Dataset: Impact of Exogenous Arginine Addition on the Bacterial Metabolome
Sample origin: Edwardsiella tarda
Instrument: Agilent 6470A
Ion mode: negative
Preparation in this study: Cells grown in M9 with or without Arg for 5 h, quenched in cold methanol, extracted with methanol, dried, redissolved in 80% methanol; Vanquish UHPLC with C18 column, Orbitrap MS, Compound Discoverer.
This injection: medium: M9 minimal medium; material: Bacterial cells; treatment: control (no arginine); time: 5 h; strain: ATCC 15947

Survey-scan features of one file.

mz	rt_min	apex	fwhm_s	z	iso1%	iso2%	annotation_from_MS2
241.010	5.57	7.5e6	24	1	7	-	C6H4F7O2-
486.256	5.58	1.4e7	4	1	25	-	C21H36N5O8-
340.224	5.58	8.9e6	4	1	19	-	C17H30N3O4-
400.174	5.59	2.0e7	5	1	18	-	C15H31NO9P-
197.042	5.59	1.7e7	5	1	9	-
368.147	5.59	7.0e6	5	1	15	-
129.055	5.60	2.1e8	3	1	7	1
383.159	5.61	1.4e7	6	1	14	-
186.113	5.61	9.8e6	4	1	10	-
157.050	5.61	7.6e6	4	-	-	-
163.039	5.62	2.7e7	6	1	11	-
135.044	5.62	7.3e6	4	1	8	-
167.034	5.63	7.6e6	4	-	-	-
371.147	5.64	1.4e7	5	1	16	-
354.132	5.65	9.7e6	6	1	13	-
149.023	5.67	1.7e7	5	1	9	-	C8H5O3-
168.989	5.69	4.9e7	5	1	3	-
558.315	5.69	3.4e7	4	1	27	5	C25H44N5O9-
212.979	5.69	2.6e7	5	1	4	-	C4HF7O2 [M-H]-
197.081	5.71	1.7e7	4	1	11	-	C10H13O4-
173.081	5.71	1.3e7	4	1	9	-
153.091	5.71	1.1e7	4	1	10	-
157.086	5.73	1.1e7	4	1	8	-	C8H13O3-
273.017	5.73	8.0e6	18	-	-	-
131.070	5.74	3.4e7	4	1	7	-
165.055	5.75	4.8e7	4	1	10	-
233.043	5.75	7.1e6	4	-	-	-
183.066	5.76	8.0e7	4	1	11	-
139.075	5.76	1.7e7	4	1	8	-
144.044	5.77	1.6e7	4	1	10	-
202.108	5.77	9.5e6	4	1	8	-
251.053	5.77	7.6e6	4	-	-	-	C10H12NaO6-
283.083	5.78	7.5e6	4	1	16	-
221.946	5.81	1.9e7	72	1	4	-
518.618	5.81	1.5e7	10	2	43	-
259.001	5.81	1.3e7	18	1	6	-
171.065	5.82	2.1e7	4	1	8	-
180.988	5.83	1.5e7	8	-	-	-
244.985	5.83	1.2e7	8	1	6	-
168.102	5.84	8.9e6	4	-	-	-
138.019	5.89	5.7e7	4	1	8	-
291.007	5.89	1.3e7	20	1	8	-
309.060	5.89	8.6e6	4	1	14	-
187.097	5.90	7.4e7	4	1	10	-
116.927	5.90	5.1e7	161	-	-	-
241.073	5.90	4.2e7	4	1	14	-
209.079	5.90	2.5e7	4	1	9	-
276.991	5.90	1.0e7	13	-	-	-
323.013	5.90	9.8e6	25	1	9	-	C8H11F3O8P-
192.988	5.91	8.9e6	15	-	-	-
117.927	5.91	6.5e6	145	-	-	-
171.102	5.93	7.5e7	4	1	11	-
239.090	5.93	9.7e6	4	1	11	-
203.128	5.93	6.6e6	4	-	-	-
116.049	5.94	1.2e7	4	-	-	-
144.066	5.95	4.9e7	4	1	7	-	C6H10NO3-
188.071	5.95	6.1e6	4	-	-	-
214.144	5.96	1.4e7	4	1	13	-
183.004	5.98	1.0e7	4	-	-	-
247.000	5.98	6.2e6	29	-	-	-	C8H2F7O-
298.943	6.02	2.1e8	4	1	5	5
137.023	6.02	1.4e8	4	1	9	-
205.011	6.02	9.8e6	4	-	-	-	C8H6NaO5-
302.984	6.02	6.7e6	4	-	-	-
339.007	6.07	6.5e6	36	-	-	-	C8H11F3O9P-
201.113	6.08	1.8e7	4	1	10	-	Sebacic acid, C10H18O4 [M-H]-
308.997	6.11	1.1e7	23	-	-	-
341.003	6.11	1.0e7	33	-	-	-
355.019	6.11	8.0e6	27	-	-	-
296.997	6.11	7.6e6	7	-	-	-
264.991	6.12	8.6e6	9	-	-	-
373.010	6.13	9.3e6	32	1	11	-
228.160	6.14	3.3e7	4	1	13	-	C12H22NO3-
405.016	6.14	6.6e6	30	-	-	-
391.001	6.16	6.2e6	33	-	-	-
152.034	6.18	7.4e6	4	-	-	-
340.152	6.28	9.3e6	4	1	16	-	C13H27NO7P-
215.128	6.29	1.5e7	4	1	11	-	C11H19O4-
165.091	6.31	2.2e8	2	1	19	-
531.270	6.32	7.1e6	35	1	27	-
463.283	6.33	5.7e7	36	1	25	4	C23H44O7P-
211.097	6.33	1.0e7	4	1	15	-	C11H15O4-
149.060	6.33	8.3e6	4	-	-	-
199.133	6.33	8.0e6	4	-	-	-
179.070	6.33	7.2e6	7	-	-	-
242.176	6.35	1.3e8	4	1	16	1	C13H24NO3-
310.163	6.35	1.8e7	4	1	15	-	C14H25NNaO5-
264.158	6.35	9.8e6	4	1	17	-
227.128	6.38	7.2e6	4	-	-	-	C12H19O4-
358.994	6.39	8.0e6	38	1	13	28
435.957	6.40	3.2e7	5	1	7	8
253.144	6.43	8.9e6	4	1	16	-
426.145	6.43	8.9e6	4	1	18	-	C17H24N5O6S-
374.245	6.44	1.3e8	4	1	25	3
420.251	6.44	5.4e7	4	1	24	4
209.154	6.44	8.6e6	4	-	-	-
193.086	6.48	1.4e7	4	1	10	-
207.102	6.48	1.3e7	4	1	13	-	C12H15O3-
229.144	6.52	1.1e7	4	1	14	-
484.268	6.54	1.6e7	7	1	23	-
318.980	6.56	6.2e6	6	-	-	-
455.241	6.63	1.4e7	8	1	23	-
309.170	6.67	8.3e6	4	1	19	-
293.176	6.72	1.4e7	4	1	19	-
243.160	6.78	1.1e7	4	1	13	-
263.165	6.83	7.5e6	4	1	16	-	C16H23O3-
464.242	6.86	5.2e7	5	1	23	-
532.229	6.86	7.9e6	5	1	27	-
534.245	6.93	8.4e6	5	1	24	-
466.258	6.94	5.1e7	5	1	23	4	C21H41NO8P-
285.126	6.97	3.4e7	5	1	16	-
435.215	6.97	3.0e7	10	1	23	-
194.082	7.01	3.6e7	4	1	11	-
287.222	7.04	7.1e6	4	1	18	-
437.231	7.06	3.2e7	10	1	23	4
316.948	7.12	1.8e7	123	1	6	-
248.960	7.13	2.3e7	130	-	-	-
174.955	7.13	1.9e7	138	-	-	-
180.972	7.13	1.5e7	136	-	-	-
269.131	7.22	6.6e6	5	1	16	-
266.103	7.27	1.2e7	4	1	14	-
463.284	7.31	8.4e7	19	1	28	5	C23H44O7P-
233.154	7.32	9.9e6	4	1	15	-
531.270	7.33	1.1e7	17	1	27	5
130.943	7.34	3.0e7	114	-	-	-
112.984	7.35	7.6e7	17	-	-	-
115.920	7.35	3.7e7	137	-	-	-
384.935	7.42	9.7e6	109	-	-	-
242.943	7.42	6.6e6	133	-	-	-
396.216	7.45	3.2e7	4	1	19	3
112.984	7.51	7.7e7	5	-	-	-
112.985	7.59	7.4e7	5	-	-	-
484.232	7.60	4.5e7	5	1	23	4
396.216	7.63	6.2e7	5	1	22	3
464.202	7.63	1.1e7	4	1	19	3
221.154	7.69	7.8e6	4	1	15	-
422.231	7.71	2.0e8	4	1	24	4
490.219	7.71	3.6e7	4	1	23	4
225.185	7.71	1.7e7	4	1	14	-
558.206	7.71	1.0e7	4	1	23	4
453.225	7.84	1.2e7	5	1	23	3	C20H38O9P-
271.228	7.84	6.4e6	6	1	18	-
367.189	7.87	1.5e7	5	1	18	3	C16H32O7P-
422.231	7.89	4.6e8	4	1	21	4
490.219	7.89	6.1e7	5	1	22	4
558.206	7.89	1.6e7	5	1	23	4
225.185	7.89	1.2e7	4	1	15	-
626.193	7.89	7.9e6	5	1	22	6
466.258	7.92	6.5e7	4	1	25	4	C21H41NO8P-
534.244	7.92	8.0e6	4	1	25	5
250.144	7.94	1.3e7	4	-	-	-
112.985	7.96	6.5e7	2	-	-	-
249.153	8.01	7.4e7	6	1	14	5
317.140	8.01	6.9e6	6	1	14	4
367.189	8.03	1.1e7	6	1	18	3	C16H32O7P-
453.226	8.05	9.1e6	6	1	22	4
410.231	8.05	7.5e6	5	1	19	3
497.252	8.12	6.6e6	5	1	24	7
586.301	8.13	4.1e7	5	1	28	6
436.246	8.13	8.2e6	6	1	23	4
265.148	8.14	6.9e7	6	1	14	5
556.289	8.18	8.9e6	5	1	26	6
393.205	8.20	1.2e8	6	1	23	3
225.185	8.20	1.7e7	5	1	15	-
461.192	8.20	1.4e7	5	1	22	4
100.932	8.21	1.0e7	157	-	-	-
132.922	8.22	9.9e6	161	-	-	-
106.061	8.23	8.7e6	2	-	-	-
560.221	8.24	1.8e7	3	1	22	5
628.209	8.24	7.9e6	4	1	25	-
492.234	8.25	1.1e8	4	1	22	4
115.919	8.25	4.0e7	30	-	-	-
100.932	8.25	1.1e7	6	-	-	-
482.250	8.27	6.1e6	5	1	25	-
849.503	8.28	2.3e8	4	1	42	12
1274.756	8.28	1.9e7	3	1	62	28
106.064	8.28	1.6e7	5	-	-	-
424.247	8.28	3.3e9	5	1	19	3
524.171	8.28	3.7e7	4	1	29	7
106.062	8.28	3.6e7	6	-	-	-
106.312	8.28	6.6e6	6	-	-	-
227.201	8.29	2.3e8	5	1	16	1
214.048	8.30	7.6e6	5	1	6	-
421.645	8.30	9.0e6	5	-	-	-
871.484	8.31	2.5e7	7	1	45	-
426.871	8.31	1.1e7	3	-	-	-
243.196	8.31	8.8e6	5	1	17	-
537.293	8.31	1.5e7	4	1	33	6
438.262	8.31	6.5e6	4	1	23	-
586.300	8.33	1.1e8	5	1	28	6
436.245	8.33	1.5e7	6	1	20	-
437.230	8.34	2.1e7	6	1	23	3
628.209	8.34	6.5e6	4	1	24	-
393.205	8.37	1.0e8	6	1	22	3
612.315	8.37	3.4e7	6	1	29	7
112.984	8.37	4.7e7	7	1	3	1
556.289	8.37	2.1e7	5	1	28	5
248.960	8.37	1.3e7	6	1	4	2
316.947	8.37	9.9e6	6	1	6	3
174.955	8.37	9.9e6	6	1	3	-
461.191	8.37	8.5e6	5	1	22	4
180.972	8.37	7.9e6	6	-	-	-
554.273	8.40	7.6e6	7	1	25	-	C24H45NO11P-
100.932	8.41	1.0e7	6	-	-	-
496.267	8.41	9.4e6	5	1	26	4
582.304	8.41	7.8e6	5	1	29	5
492.234	8.43	7.3e7	4	1	21	4
871.484	8.45	1.8e7	3	1	38	11
424.420	8.46	6.4e6	4	-	-	-
524.171	8.48	4.6e7	6	1	29	8
1274.756	8.48	2.0e7	4	1	67	28
849.503	8.49	3.1e8	4	1	43	12
106.061	8.49	4.6e7	6	-	-	-
424.247	8.49	4.2e9	6	1	19	4
227.201	8.49	1.2e8	6	1	16	1
106.064	8.49	1.9e7	5	-	-	-
196.037	8.49	8.8e6	6	-	-	-
106.312	8.49	8.4e6	6	-	-	-
1300.771	8.50	1.1e7	4	1	79	29
214.048	8.51	6.3e6	6	-	-	-
875.518	8.51	1.4e8	4	1	45	14
438.262	8.51	9.0e6	5	1	22	-
112.565	8.52	2.5e7	5	-	-	-
450.262	8.53	2.1e9	5	1	23	4
455.241	8.53	2.6e8	5	1	23	4
253.217	8.53	1.4e8	5	1	18	2
550.187	8.53	2.3e7	4	1	36	9
1326.787	8.53	6.9e6	3	1	62	27
901.533	8.54	6.0e7	4	1	46	14
112.567	8.54	2.5e7	3	-	-	-
112.569	8.54	9.7e6	2	-	-	-
897.500	8.54	7.6e6	4	1	48	14
563.309	8.55	1.2e7	5	1	25	6
612.315	8.57	7.7e7	5	1	29	7
309.173	8.58	8.2e6	6	1	15	-
543.319	8.58	6.7e6	4	1	27	-
554.273	8.61	1.9e7	7	1	26	6	C24H45NO11P-
582.304	8.61	1.7e7	5	1	29	7
535.278	8.61	6.1e6	5	1	25	-
316.947	8.62	8.5e6	8	1	6	2
180.972	8.62	6.6e6	6	-	-	-
112.984	8.63	4.3e7	8	1	2	1
248.960	8.63	1.1e7	7	1	4	-
174.955	8.63	8.3e6	7	1	4	-
311.168	8.64	1.2e7	8	1	18	4	C17H27O3S-
381.205	8.64	5.6e7	5	1	20	3	C17H34O7P-
452.241	8.64	8.7e6	6	1	24	-
579.268	8.64	6.7e6	8	-	-	-
522.282	8.66	7.3e6	6	1	28	-	C24H45NO9P-
518.249	8.67	6.6e7	4	1	23	-
586.237	8.67	1.0e7	4	1	26	-
923.515	8.69	1.1e7	7	1	47	17
550.187	8.72	4.9e7	5	1	32	8
253.217	8.72	1.1e8	6	1	18	2
112.568	8.72	2.0e7	6	-	-	-
508.267	8.72	6.1e6	6	-	-	-	C23H43NO9P-
450.263	8.73	4.4e9	6	1	21	4
901.534	8.73	2.4e8	5	1	47	14
112.565	8.73	4.8e7	6	-	-	-
1352.803	8.73	1.8e7	4	1	69	30
466.256	8.73	1.6e7	5	1	23	-
453.128	8.73	1.2e7	2	-	-	-
447.424	8.73	1.2e7	2	-	-	-
112.816	8.73	1.0e7	6	-	-	-
100.171	8.73	8.0e6	4	-	-	-
451.302	8.73	7.7e6	6	-	-	-
438.262	8.73	2.0e7	6	1	22	-
481.257	8.76	8.1e8	5	1	29	5
455.241	8.76	2.8e8	4	1	22	4
120.314	8.76	8.9e6	4	-	-	-
932.528	8.76	8.6e6	3	1	56	19
538.277	8.76	8.6e6	4	1	32	-
353.200	8.76	7.9e6	4	1	22	-
535.278	8.77	1.5e7	5	1	23	-
536.262	8.77	7.0e6	5	1	31	-
846.491	8.78	4.2e7	4	1	43	11
868.472	8.79	7.7e6	4	1	49	11
452.241	8.80	1.8e7	4	1	25	-
395.251	8.80	2.0e7	5	-	-	-
100.932	8.80	1.5e7	15	-	-	-
395.259	8.80	1.2e7	7	1	25	-
520.268	8.80	7.7e6	13	1	29	-
381.204	8.81	6.2e7	6	1	18	3	C17H34O7P-
777.433	8.81	7.0e6	5	1	37	-
495.144	8.81	7.0e6	8	1	31	13
227.201	8.82	3.9e8	8	1	18	1
791.449	8.82	6.3e7	6	1	42	12
395.359	8.82	2.3e7	2	1	16	-
395.268	8.82	1.2e7	6	1	13	-
395.190	8.83	2.6e7	8	1	14	-
398.227	8.83	1.6e7	8	1	9	-
395.180	8.83	9.8e6	8	-	-	-
185.021	8.83	9.2e6	8	1	5	-
395.163	8.83	6.7e6	4	-	-	-
813.431	8.84	1.5e7	6	1	39	10
463.207	8.84	1.3e8	12	1	22	4
580.288	8.84	1.7e7	7	1	28	7	C26H47NO11P-
531.195	8.84	1.4e7	12	1	25	-
599.182	8.84	6.5e6	12	1	25	-
803.448	8.86	9.4e6	5	1	46	11
152.994	8.86	6.2e6	9	-	-	-
407.219	8.87	1.1e8	5	1	22	3
397.581	8.87	1.0e7	8	-	-	-
392.881	8.87	1.0e7	8	-	-	-
626.332	8.88	1.6e8	6	1	32	7	C28H53NO12P-
577.325	8.88	2.3e7	5	1	26	5
116.927	8.91	3.6e7	35	-	-	-
110.974	8.91	1.0e7	192	-	-	-
248.960	8.92	8.3e6	12	1	6	-
112.984	8.92	4.1e7	11	1	3	1
438.262	8.94	9.6e7	5	1	22	4
596.320	8.94	4.0e7	5	1	31	6
492.272	8.96	1.3e7	5	1	26	-
549.244	8.96	1.1e7	3	1	25	-
481.257	8.97	6.6e8	5	1	29	5
120.314	8.97	7.3e6	5	-	-	-
877.486	8.98	7.5e6	4	1	41	12
130.943	8.99	5.4e7	30	-	-	-
536.298	8.99	1.7e7	4	1	27	-
395.220	9.00	3.8e9	6	1	18	3	C18H36O7P-
791.449	9.00	8.6e7	4	1	40	11	C36H73O14P2-
561.294	9.00	8.8e6	5	1	26	-
614.330	9.00	7.3e6	5	1	31	-
882.488	9.00	7.2e6	3	1	51	-
532.265	9.00	3.2e7	5	1	28	-
489.222	9.00	8.0e6	5	1	29	-	C21H39NaO9P-
167.010	9.00	7.7e6	6	-	-	-
397.579	9.01	1.3e7	5	-	-	-
392.883	9.01	1.2e7	5	-	-	-
564.293	9.01	7.0e6	6	1	26	-
860.507	9.02	8.8e7	5	1	45	14
817.464	9.02	4.8e7	4	1	40	11
495.144	9.02	1.8e7	4	1	27	8
493.256	9.02	1.7e7	5	1	31	-	LPG 17:2, C23H43O9P [M-H]-
325.183	9.02	6.8e6	18	-	-	-	C18H29O3S-
476.277	9.02	6.5e6	6	1	31	-	LPE 18:2, C23H44NO7P [M-H]-
116.069	9.02	4.5e7	2	-	-	-
478.257	9.02	1.5e7	5	1	23	-
1394.849	9.05	1.2e7	5	1	71	35
465.470	9.05	7.7e6	7	-	-	-
464.278	9.06	5.6e9	6	1	22	4
267.233	9.06	3.3e8	6	1	19	2
929.565	9.06	2.8e8	5	1	48	15	C44H87N2O14P2-
116.070	9.06	6.8e7	5	-	-	-
564.202	9.06	3.4e7	6	-	-	-
888.528	9.06	2.2e7	6	1	27	5
116.320	9.06	1.5e7	6	-	-	-
423.832	9.06	1.2e7	6	-	-	-
103.286	9.06	9.0e6	4	-	-	-
418.663	9.06	8.6e6	4	-	-	-
214.048	9.06	6.9e6	6	-	-	-
105.309	9.07	4.0e7	6	-	-	-
116.072	9.07	2.3e7	6	-	-	-
886.523	9.08	1.6e8	6	1	48	-
521.160	9.08	2.6e7	7	-	-	-
522.282	9.08	1.3e7	6	1	21	-	C24H45NO9P-
565.205	9.08	1.2e7	6	1	27	-
872.506	9.08	7.0e6	7	-	-	-
522.162	9.10	7.4e6	8	1	24	-
253.217	9.11	3.9e8	12	1	19	2
478.292	9.11	6.2e7	5	1	27	5
418.668	9.11	1.2e7	2	-	-	-
1091.617	9.11	6.3e6	4	1	52	-
421.236	9.12	3.9e9	12	1	20	4	C20H38O7P-
626.331	9.12	2.9e8	5	1	30	7	C28H53NO12P-
843.480	9.12	7.7e7	8	1	45	12	C40H77O14P2-
105.309	9.12	4.3e7	7	-	-	-
105.311	9.12	1.7e7	7	-	-	-
492.272	9.12	9.5e6	16	-	-	-
293.178	9.12	9.2e6	14	1	20	-	C14H29O4S-
105.560	9.12	8.5e6	12	-	-	-
517.303	9.14	1.0e7	4	1	30	-
583.351	9.14	7.9e6	4	1	35	-
421.210	9.15	2.9e7	9	-	-	-
391.193	9.15	6.7e6	3	1	23	-
596.320	9.15	1.0e8	5	1	29	7
489.222	9.15	5.9e7	6	1	24	5	C21H39NaO9P-
579.305	9.15	6.5e6	4	-	-	-
452.278	9.16	8.3e8	4	1	27	5
255.232	9.16	5.0e7	4	1	17	1
874.522	9.16	2.8e7	4	1	48	14
520.264	9.16	2.3e7	4	1	25	-
112.984	9.16	2.2e7	7	3	11	-
580.326	9.16	1.0e7	5	1	33	-
113.069	9.16	9.7e6	4	-	-	-
905.565	9.16	6.4e6	3	1	46	-	C42H87N2O14P2-
592.324	9.17	1.6e7	5	1	33	6	C28H51NO10P-
577.325	9.18	4.7e7	10	1	29	6
116.919	9.18	6.5e6	11	-	-	-
421.270	9.19	2.7e7	3	-	-	-
917.565	9.19	1.1e7	7	1	45	15
599.346	9.19	8.7e6	4	1	37	8
130.943	9.20	6.3e7	14	-	-	-
115.919	9.20	5.9e7	12	-	-	-
536.298	9.20	4.8e7	5	1	30	4
532.265	9.20	3.4e7	5	1	24	-
614.330	9.20	1.5e7	5	1	35	5
464.449	9.23	1.2e7	4	-	-	-
564.202	9.24	3.8e7	8	1	35	10
464.105	9.24	1.8e7	3	-	-	-
